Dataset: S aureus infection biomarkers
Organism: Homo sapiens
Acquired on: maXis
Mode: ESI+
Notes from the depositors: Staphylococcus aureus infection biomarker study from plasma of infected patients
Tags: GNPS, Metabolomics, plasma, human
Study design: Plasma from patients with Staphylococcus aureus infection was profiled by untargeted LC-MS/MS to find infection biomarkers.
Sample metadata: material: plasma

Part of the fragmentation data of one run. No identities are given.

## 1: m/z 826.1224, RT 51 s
        n  m/z (Th)    Height
        1  622.0283       100
        2  188.0690        44
        3  623.0309        13
        4  205.0965        10
        5  189.0717         7
        6  146.0589         4
        7  540.0065         2

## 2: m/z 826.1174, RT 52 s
        n  m/z (Th)    Height
        1  622.0287       100
        2  188.0693        46
        3  623.0300        15
        4  205.0945        11
        5  189.0727         5
        6  540.0027         2
        7  624.0276         2

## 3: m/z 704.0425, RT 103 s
        n  m/z (Th)    Height
        1  644.0079       100
        2  602.0205        18
        3  645.0215        15
        4  646.0155         8
        5  643.9478         7
        6  290.9723         5

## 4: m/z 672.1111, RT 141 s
        n  m/z (Th)    Height
        1  563.0482       100
        2  561.0468        67
        3  641.0973        64
        4   91.0542        49
        5  449.0848        45
        6  519.0585        41
        7  639.0928        35
        8  597.1125        34
        9  669.1061        30
       10  387.0937        30
       11  509.1294        29
       12  423.1094        28
       13  447.0876        26
       14  483.1415        26
       15  493.0771        25
       16  562.0561        24
       17  431.0786        24
       18  435.0912        24
       19  517.0529        23
       20  642.0948        21
       21  405.1028        20
       22  385.0877        20
       23  473.0615        20
       24  437.0856        20
       25  564.0475        19
       26  393.0703        18
       27  475.0727        18
       28  361.0784        17
       29  560.0419        17
       30  247.9628        16
       31  191.9301        16
       32  465.1295        15
       33  395.0926        15
       34  640.0897        15
       35  481.1418        15
       36  491.0744        15

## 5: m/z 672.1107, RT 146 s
        n  m/z (Th)    Height
        1  563.0499       100
        2  561.0491        75
        3  641.0963        45
        4   91.0541        38
        5  449.0928        36
        6  597.1049        33
        7  447.0880        31
        8  437.0880        27
        9  639.0966        26
       10  669.1146        24
       11  519.0620        23
       12  475.0672        21
       13  387.0891        20
       14  431.0797        20
       15  429.0737        20
       16  517.0614        19
       17  562.0478        19
       18  564.0636        18
       19  483.1463        18
       20  672.1110        17
       21  642.1044        17
       22  423.1066        16
       23  491.0700        15
       24  507.1275        15
       25  509.1256        14
       26  435.0802        14
       27  405.0818        14
       28  551.1101        14
       29  668.1068        14
       30  385.0811        13
       31  640.0995        13
       32  379.0717        13
       33  432.0842        12
       34  403.0990        12
       35  193.9339        12
       36  559.0546        12

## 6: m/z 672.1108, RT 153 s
        n  m/z (Th)    Height
        1  563.0504       100
        2  561.0468        80
        3  641.0974        59
        4   91.0542        59
        5  449.0889        37
        6  639.0958        36
        7  597.1065        34
        8  669.1044        29
        9  519.0563        28
       10  437.0892        25
       11  475.0689        23
       12  517.0562        22
       13  447.0867        22
       14  564.0506        21
       15  387.0876        21
       16  493.0779        20
       17  595.1013        18
       18  431.0770        18
       19  562.0469        18
       20  672.1132        17
       21  385.0827        17
       22  560.0459        17
       23  435.0826        16
       24  467.1081        15
       25  429.0757        15
       26  642.0987        15
       27  419.0827        14
       28  509.1213        14
       29  640.0967        13
       30  491.0760        13
       31  423.1089        13
       32  483.1409        12
       33  670.1113        12
       34  559.0485        12
       35  668.1067        12
       36  465.1398        12

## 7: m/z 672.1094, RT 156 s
        n  m/z (Th)    Height
        1  563.0483       100
        2  561.0439        70
        3  641.0952        52
        4   91.0536        50
        5  639.0926        37
        6  669.1010        35
        7  449.0883        34
        8  519.0585        26
        9  447.0864        26
       10  562.0470        26
       11  431.0749        25
       12  597.1036        25
       13  595.1011        23
       14  564.0538        23
       15  517.0542        22
       16  560.0429        21
       17  509.1233        19
       18  475.0656        19
       19  429.0753        17
       20  672.1069        17
       21  640.0984        17
       22  670.1053        16
       23  387.0884        15
       24  435.0838        15
       25  642.1005        15
       26  437.0875        15
       27  385.0845        15
       28  493.0804        14
       29  491.0745        14
       30  668.1067        13
       31  507.1214        13
       32  405.0905        13
       33  481.1370        13
       34  403.0940        12
       35  559.0447        12
       36  638.0944        12

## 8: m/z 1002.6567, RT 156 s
        n  m/z (Th)    Height
        1  514.2024       100
        2  261.1068        91
        3  160.0595        57
        4  280.1134        48
        5  515.2023        22
        6  262.1087        20
        7  669.0940        20
        8  667.0971        19
        9  668.0995        16
       10  362.1527        16
       11  666.0992        14
       12  381.1591        13
       13  563.0469        13
       14  671.1105        12
       15  561.0438        12
       16  132.0660        10
       17  318.1631        10
       18  560.0413        10
       19  281.1167         8
       20  639.1021         7
       21  559.0452         7
       22   91.0558         6
       23  261.0737         5
       24  641.0907         5
       25  672.1102         5
       26  638.0882         5
       27  670.0991         5
       28  516.1994         5
       29  447.0924         5
       30  344.1444         4
       31  382.1699         4
       32  161.0591         4
       33  300.1581         4
       34  558.0559         4
       35  263.1112         4
       36  640.0878         3

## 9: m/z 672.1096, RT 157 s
        n  m/z (Th)    Height
        1  563.0489       100
        2  561.0469        67
        3   91.0538        59
        4  641.0964        51
        5  669.1080        36
        6  639.0914        33
        7  449.0897        31
        8  562.0499        28
        9  447.0882        24
       10  387.0887        24
       11  597.1033        24
       12  475.0656        24
       13  437.0916        21
       14  560.0463        21
       15  509.1243        19
       16  517.0564        19
       17  595.1060        19
       18  493.0774        18
       19  519.0627        17
       20  405.0961        17
       21  483.1412        16
       22  467.1033        16
       23  564.0497        15
       24  407.0775        15
       25  403.1014        14
       26  672.1107        14
       27  507.1258        14
       28  385.0833        14
       29  642.1093        14
       30  423.1069        14
       31  527.1387        14
       32  491.0729        13
       33  435.0848        12
       34  431.0720        12
       35  481.1335        12
       36  193.9316        12

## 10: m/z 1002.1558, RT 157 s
        n  m/z (Th)    Height
        1  261.1071       100
        2  514.1995        78
        3  160.0583        62
        4  280.1164        49
        5  515.2046        26
        6  669.1030        18
        7  362.1554        18
        8  671.1023        16
        9  667.0959        13
       10  132.0647        13
       11  381.1640        12
       12  561.0452        12
       13  559.0427        11
       14  668.0941        11
       15  281.1140        10
       16  666.1099        10
       17  262.1105        10
       18  560.0520         9
       19  235.0948         7
       20  318.1700         6
       21  562.0515         6
       22  363.1585         6
       23  558.0292         5
       24  622.0329         4
       25  639.0959         4
       26  640.1018         4
       27  669.0476         4
       28  641.0888         4
       29  516.2190         4
       30  670.0824         4
       31  638.0713         4
       32  190.0758         4
       33  638.1127         4
       34  563.0291         4
       35  215.0989         3
       36  250.1035         3

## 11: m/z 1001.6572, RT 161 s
        n  m/z (Th)    Height
        1  261.1061       100
        2  514.2002        63
        3  160.0585        56
        4  280.1159        44
        5  381.1650        23
        6  669.1091        22
        7  667.0891        18
        8  515.2041        17
        9  262.1106        15
       10  561.0593        14
       11  668.1066        13
       12  132.0696        12
       13  563.0512        10
       14  671.1177        10
       15  666.1019        10
       16  641.0948         9
       17  559.0441         9
       18  362.1562         8
       19  318.1617         8
       20  637.0869         8
       21  560.0469         8
       22  514.1229         5
       23  281.1184         5
       24  161.0595         5
       25  622.0190         5
       26  639.1141         4
       27  351.1582         4
       28  516.2192         4
       29  567.1177         4
       30  344.1296         4
       31  670.1174         4
       32  665.1115         4
       33  343.0436         4
       34  515.0496         4

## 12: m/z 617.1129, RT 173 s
        n  m/z (Th)    Height
        1  540.0030       100
        2  477.9994        38
        3  558.0190        27
        4  351.9586        25
        5  289.9380        21
        6  393.9710        19
        7  432.0515        16
        8  239.0495        15
        9  463.1215        15
       10  584.2836        15
       11  125.9946        15
       12  413.9736        15
